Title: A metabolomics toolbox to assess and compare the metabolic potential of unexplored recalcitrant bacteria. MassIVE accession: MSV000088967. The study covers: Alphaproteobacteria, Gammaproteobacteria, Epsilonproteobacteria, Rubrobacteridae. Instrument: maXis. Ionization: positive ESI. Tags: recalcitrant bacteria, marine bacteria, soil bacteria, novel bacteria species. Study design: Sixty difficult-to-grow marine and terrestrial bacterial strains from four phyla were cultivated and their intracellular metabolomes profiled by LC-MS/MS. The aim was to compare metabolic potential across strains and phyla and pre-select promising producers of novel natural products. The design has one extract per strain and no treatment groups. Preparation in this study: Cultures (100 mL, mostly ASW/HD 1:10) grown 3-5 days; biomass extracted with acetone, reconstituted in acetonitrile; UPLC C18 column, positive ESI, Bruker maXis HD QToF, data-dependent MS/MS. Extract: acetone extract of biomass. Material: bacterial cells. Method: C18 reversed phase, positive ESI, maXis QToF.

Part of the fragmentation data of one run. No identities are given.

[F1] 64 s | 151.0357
66.0187 40
67.0193 8
68.0165 8
68.9819 85
69.9829 13
70.9792 15
82.0133 18
86.9924 23
96.9882 16
110.0088 100
111.0103 21
112.0063 14
114.9884 10
128.0199 31

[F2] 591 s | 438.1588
91.0544 10
182.0030 100
183.0063 9
184.0011 39
200.0138 11
202.1596 7
222.0345 16
223.0411 7
245.1081 20
247.1062 8
259.1232 7
279.0928 11
307.1238 9
351.1136 11

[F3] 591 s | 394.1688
62.9287 8
91.0545 24
176.0245 5
182.0026 100
183.0064 16
184.0014 44
189.0441 5
200.0140 13
202.1596 18
207.9936 6
245.1080 7
259.1227 8
293.1084 8

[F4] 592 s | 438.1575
62.9289 5
91.0546 10
182.0031 100
183.0063 8
184.0013 38
197.9980 5
200.0142 11
222.0345 7
245.1082 19
247.1056 7
279.0926 9
307.1242 7
351.1148 12
353.1121 6

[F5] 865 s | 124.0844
83.0599 5
122.0967 11
124.0870 100

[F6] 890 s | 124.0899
122.0972 14
124.0871 100

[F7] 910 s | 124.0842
83.0606 5
108.0445 5
122.0967 11
124.0872 100

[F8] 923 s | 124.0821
83.0603 43
122.0965 100

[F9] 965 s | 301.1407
245.0784 13
301.1411 100

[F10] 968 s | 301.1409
245.0798 14
301.1426 100

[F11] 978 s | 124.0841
83.0603 7
122.0966 20
124.0873 100

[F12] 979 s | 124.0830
83.0604 35
122.0972 100

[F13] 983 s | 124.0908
122.0967 20
124.0869 100

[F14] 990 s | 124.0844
83.0600 5
122.0965 15
124.0870 100

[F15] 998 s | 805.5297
805.5287 100

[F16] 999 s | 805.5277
805.5276 100

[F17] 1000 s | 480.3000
307.2658 5
480.2990 100

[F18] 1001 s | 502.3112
307.2643 5
502.3102 100

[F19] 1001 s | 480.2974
307.2621 5
480.2974 100

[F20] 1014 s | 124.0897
83.0602 6
122.0969 14
124.0872 100

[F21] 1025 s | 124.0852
83.0604 4
122.0964 14
124.0873 100

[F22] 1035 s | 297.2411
297.2410 100

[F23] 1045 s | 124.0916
83.0606 4
122.0973 19
124.0880 100

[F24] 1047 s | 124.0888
83.0608 5
122.0976 14
124.0877 100

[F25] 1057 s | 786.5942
86.0960 16
124.9994 10
184.0734 100
185.0762 5
786.6007 7

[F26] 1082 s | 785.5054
86.0965 11
125.0004 9
184.0743 100
185.0782 5
785.5037 27

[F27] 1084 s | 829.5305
829.5304 100

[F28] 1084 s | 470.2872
470.2859 100

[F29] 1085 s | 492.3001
492.2997 100

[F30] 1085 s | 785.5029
86.0962 10
124.9999 11
184.0739 100
185.0764 5
785.5030 81

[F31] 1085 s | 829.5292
829.5287 100

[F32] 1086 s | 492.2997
492.2991 100

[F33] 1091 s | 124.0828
83.0606 43
106.0649 19
122.0966 100

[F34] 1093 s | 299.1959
69.0696 3
150.1352 2
220.2142 4
238.2248 3
299.1959 100

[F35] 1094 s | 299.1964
83.0855 1
97.1010 2
136.1212 2
220.2141 3
238.2258 2
299.1967 100

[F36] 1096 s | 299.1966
81.0702 2
220.2140 2
238.2258 2
299.1969 100

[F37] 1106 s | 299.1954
220.2151 5
299.1964 100

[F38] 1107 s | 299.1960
74.0963 4
220.2141 6
299.1964 100

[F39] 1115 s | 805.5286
625.5191 5
749.5085 9
805.5287 100

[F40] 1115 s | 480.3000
281.2484 5
480.2992 100

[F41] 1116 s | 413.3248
81.0700 6
93.0704 4
159.1179 5
213.1642 5
395.3678 10
396.3711 4
413.3253 100

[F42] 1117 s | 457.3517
457.3510 100

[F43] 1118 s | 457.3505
457.3513 100

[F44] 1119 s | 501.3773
226.9527 7
501.3769 100

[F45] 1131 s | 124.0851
83.0603 6
122.0967 15
124.0875 100

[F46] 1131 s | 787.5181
86.0964 16
125.0000 13
184.0738 100
185.0774 7
787.5183 75

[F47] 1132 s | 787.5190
86.0964 12
124.9997 10
184.0738 84
185.0766 5
787.5176 100

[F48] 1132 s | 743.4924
184.0737 1
743.4915 100

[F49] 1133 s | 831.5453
551.3025 1
623.3223 1
831.5432 100

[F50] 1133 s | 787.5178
86.0962 3
124.9995 2
184.0737 20
787.5179 100

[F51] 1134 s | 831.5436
551.3009 1
831.5446 100

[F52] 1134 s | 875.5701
595.3275 1
875.5704 100

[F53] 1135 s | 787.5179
86.0962 2
125.0000 1
184.0740 11
185.0772 1
507.2777 1
787.5176 100

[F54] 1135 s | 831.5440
551.3035 1
623.3232 1
831.5443 100

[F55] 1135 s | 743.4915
743.4917 100

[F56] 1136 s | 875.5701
595.3301 1
875.5699 100

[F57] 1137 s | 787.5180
86.0964 2
124.9999 2
184.0738 13
185.0770 1
507.2771 1
787.5175 100

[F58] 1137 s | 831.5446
551.3041 1
831.5453 100

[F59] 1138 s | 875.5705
595.3312 1
875.5707 100

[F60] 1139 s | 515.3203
307.2642 3
515.3188 100

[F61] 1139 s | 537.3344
307.2643 3
537.3325 100

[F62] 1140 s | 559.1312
559.1317 100
559.3463 88

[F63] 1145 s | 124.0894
83.0605 7
106.0661 2
122.0971 15
124.0873 100

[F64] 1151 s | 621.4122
619.4409 8
621.4141 100

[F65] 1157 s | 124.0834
83.0604 5
106.0654 2
122.0968 18
124.0873 100

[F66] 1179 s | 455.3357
455.3359 100

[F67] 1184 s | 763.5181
507.2775 1
763.5179 100

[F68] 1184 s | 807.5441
551.3047 1
807.5436 100

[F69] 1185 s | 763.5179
763.5176 100

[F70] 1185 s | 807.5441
551.3019 1
807.5443 100

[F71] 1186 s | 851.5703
595.3304 1
851.5703 100

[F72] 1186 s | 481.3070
89.0599 1
133.0862 1
283.2638 5
284.2672 1
481.3058 100

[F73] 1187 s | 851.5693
595.3267 1
851.5696 100

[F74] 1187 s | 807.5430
551.3032 1
807.5434 100

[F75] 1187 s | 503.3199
283.2641 4
284.2673 1
501.3768 1
503.3195 100

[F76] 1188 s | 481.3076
89.0596 1
133.0865 1
283.2637 4
284.2669 1
481.3066 100

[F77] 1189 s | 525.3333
89.0594 1
133.0856 1
283.2640 5
284.2690 1
459.2954 1
525.3323 100

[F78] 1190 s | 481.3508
283.2636 1
481.3507 100

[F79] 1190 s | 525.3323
283.2640 5
284.2685 1
525.3319 100

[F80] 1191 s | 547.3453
89.0599 1
283.2638 3
284.2670 1
309.2787 4
310.2834 1
545.4028 2
547.3449 100

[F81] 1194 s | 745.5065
463.2518 1
745.5084 100

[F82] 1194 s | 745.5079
463.2518 1
745.5080 100

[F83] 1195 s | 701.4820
701.4818 100
701.8466 1

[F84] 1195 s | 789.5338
184.0736 1
507.2781 1
579.2983 1
789.5334 100

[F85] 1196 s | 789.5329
184.0739 1
507.2773 1
579.2991 1
789.5346 100

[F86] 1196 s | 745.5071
463.2521 1
535.2723 1
745.5078 100

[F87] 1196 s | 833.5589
551.3041 2
623.3250 1
833.5604 100

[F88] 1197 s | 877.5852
595.3297 2
667.3517 1
877.5867 100

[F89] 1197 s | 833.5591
551.3032 1
623.3254 1
833.5604 100

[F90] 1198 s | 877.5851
595.3292 2
667.3506 1
877.5853 100

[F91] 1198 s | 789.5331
184.0737 1
507.2772 1
579.2974 1
789.5339 100
